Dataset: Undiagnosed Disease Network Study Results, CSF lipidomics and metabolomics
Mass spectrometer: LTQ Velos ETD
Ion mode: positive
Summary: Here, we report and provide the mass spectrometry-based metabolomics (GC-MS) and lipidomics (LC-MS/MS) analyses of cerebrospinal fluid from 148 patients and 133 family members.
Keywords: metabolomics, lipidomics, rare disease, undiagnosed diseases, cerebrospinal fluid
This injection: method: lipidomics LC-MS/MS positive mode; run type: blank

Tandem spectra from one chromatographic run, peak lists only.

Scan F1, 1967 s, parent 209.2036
'191.0699','81'
'167.0556','54'
'163.1767','3'
'153.1747','9'
'149.0039','100'
'139.1093','49'
'113.1421','3'

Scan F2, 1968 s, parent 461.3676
'403.1613','8'
'321.2365','28'
'307.2219','31'
'303.0502','82'
'289.0875','100'
'155.1304','68'
'148.9909','12'
'141.1261','76'
'113.0783','8'
'99.0896','41'

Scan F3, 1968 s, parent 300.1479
'300.1442','100'
'283.1722','8'
'282.3150','14'
'265.7943','4'
'245.1278','7'
'241.9148','4'
'235.1125','5'
'204.8923','3'
'168.1974','4'
'113.1406','6'

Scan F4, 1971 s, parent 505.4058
'497.0674','100'
'488.2771','77'
'487.3493','89'
'447.9452','32'
'447.0348','64'
'446.0044','25'
'445.1193','64'
'420.9006','46'
'387.1589','28'
'253.1231','32'

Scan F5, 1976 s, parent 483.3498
'474.8879','47'
'466.3171','100'
'465.3401','95'
'425.0547','76'
'424.0777','44'
'423.0548','55'
'343.1519','69'
'329.2043','97'

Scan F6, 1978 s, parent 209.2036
'191.1078','81'
'182.1764','60'
'166.8797','55'
'153.1546','4'
'149.0139','100'
'139.1216','37'
'100.1064','13'

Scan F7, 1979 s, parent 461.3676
'403.1762','8'
'401.1575','10'
'321.2012','27'
'307.1808','38'
'303.1157','83'
'289.1387','100'
'155.1020','59'
'149.0285','12'
'141.1064','85'
'99.1330','41'

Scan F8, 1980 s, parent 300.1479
'300.1520','100'
'283.1024','3'
'272.0536','3'
'258.8558','2'
'258.1440','6'
'237.9955','3'
'212.1826','5'
'189.0523','5'
'171.1040','5'
'154.1781','2'

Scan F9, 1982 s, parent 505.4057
'496.8884','84'
'488.2010','69'
'487.3434','90'
'447.1443','100'
'446.3053','60'
'445.2152','81'
'417.3267','25'
'389.0471','35'
'387.2279','20'
'253.0348','46'

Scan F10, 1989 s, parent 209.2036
'190.9732','100'
'182.2250','51'
'167.0254','40'
'166.1681','6'
'163.1473','4'
'149.0050','88'
'139.0833','42'
'135.1274','4'

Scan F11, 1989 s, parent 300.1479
'300.1479','100'
'283.1309','16'
'254.0606','5'
'245.2844','7'
'243.1249','3'
'239.0076','4'
'227.0820','2'
'202.0514','2'
'162.9878','3'
'128.9614','4'

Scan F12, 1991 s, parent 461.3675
'461.3729','11'
'443.2532','9'
'321.1354','34'
'307.1635','41'
'303.0569','81'
'289.0833','100'
'155.1105','60'
'141.0813','89'
'99.0462','45'
'85.0924','37'

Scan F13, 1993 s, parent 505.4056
'497.4157','74'
'488.2988','68'
'487.3112','94'
'469.1996','31'
'447.0923','100'
'446.0013','46'
'445.3812','42'
'423.1455','27'
'420.9163','36'
'253.0530','33'

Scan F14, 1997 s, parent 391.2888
'280.1047','83'
'279.0745','47'
'262.1833','12'
'168.1146','9'
'167.0026','17'
'149.9648','49'
'148.9984','100'
'114.0724','13'
'113.1144','31'
'71.0359','18'

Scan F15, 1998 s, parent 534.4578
'517.3654','100'
'516.3420','90'
'477.2303','51'
'476.4478','27'
'475.3058','53'
'449.1821','30'
'419.0557','38'
'418.0345','28'
'256.2782','36'
'186.0848','35'

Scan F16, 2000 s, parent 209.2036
'191.0367','99'
'182.2043','53'
'167.0798','51'
'153.1210','11'
'149.0453','100'
'139.1055','42'

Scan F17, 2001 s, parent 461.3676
'443.3737','10'
'321.1652','26'
'307.1221','44'
'303.0621','80'
'289.0377','100'
'155.0882','59'
'148.9602','9'
'141.0775','71'
'99.0895','43'
'85.0629','34'

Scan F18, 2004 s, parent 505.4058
'505.3997','100'
'496.8203','29'
'488.3761','32'
'487.3020','40'
'448.0547','14'
'447.2500','46'
'446.1220','13'
'445.1484','33'
'420.8536','17'
'387.0476','16'

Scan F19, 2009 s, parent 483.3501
'474.7127','25'
'466.3642','87'
'465.3691','100'
'425.1066','62'
'424.1816','43'
'423.0421','49'
'398.0410','20'
'343.1330','60'
'330.2239','21'
'329.1767','79'

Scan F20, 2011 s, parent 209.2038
'191.0482','97'
'182.2207','70'
'167.1048','53'
'166.1116','9'
'153.1591','8'
'152.1916','8'
'149.0101','100'
'100.1038','17'

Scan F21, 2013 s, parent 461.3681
'443.3235','11'
'321.1979','27'
'307.1747','36'
'303.0861','82'
'289.0650','100'
'155.1179','57'
'148.9783','11'
'141.0984','77'
'99.0712','43'
'85.1113','34'

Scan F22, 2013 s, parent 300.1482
'283.3118','100'
'282.1916','11'
'245.0185','29'
'241.1192','14'
'240.0566','15'
'236.1588','19'
'194.1396','19'
'178.0211','9'
'172.0912','13'
'171.0180','14'

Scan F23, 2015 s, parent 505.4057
'496.9749','100'
'488.3107','59'
'487.3056','91'
'464.1946','14'
'447.3271','46'
'446.1399','23'
'445.1760','31'
'421.0225','21'
'389.0927','14'
'387.2252','27'

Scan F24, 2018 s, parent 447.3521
'308.1416','33'
'307.1707','19'
'290.1086','100'
'289.0871','71'
'142.0851','53'
'141.0650','95'
'100.1262','8'
'99.1110','21'
'86.0745','10'
'85.1081','28'

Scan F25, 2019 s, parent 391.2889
'375.1154','10'
'280.1133','95'
'279.1003','59'
'262.1137','16'
'261.3226','11'
'168.0898','10'
'167.0019','17'
'149.9967','54'
'149.0499','100'
'113.0497','34'

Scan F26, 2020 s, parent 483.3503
'483.3506','100'
'474.8924','1'
'466.4231','2'
'465.3363','2'
'425.2209','2'
'424.1726','1'
'423.1848','2'
'343.2076','2'
'330.2220','1'
'329.1855','2'

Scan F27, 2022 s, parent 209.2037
'206.2583','4'
'191.0550','92'
'182.2109','60'
'167.1523','39'
'153.0800','11'
'152.0394','5'
'148.9505','100'
'139.0923','41'
'100.0938','13'

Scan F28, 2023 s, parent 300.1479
'300.1468','100'
'283.1553','8'
'282.3287','6'
'270.2855','2'
'265.2396','4'
'241.0636','9'
'240.1019','10'
'199.1927','8'
'188.9425','3'
'109.0851','2'

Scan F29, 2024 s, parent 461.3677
'403.1799','9'
'401.2130','8'
'321.2340','28'
'307.1300','34'
'303.1183','78'
'289.0902','100'
'155.1500','63'
'149.0901','13'
'141.1268','65'
'85.0877','36'

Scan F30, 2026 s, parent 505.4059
'497.1204','100'
'488.3210','68'
'487.3353','87'
'470.2262','38'
'463.0048','19'
'447.0699','54'
'446.0718','31'
'445.1577','80'
'420.8337','27'
'253.0243','26'
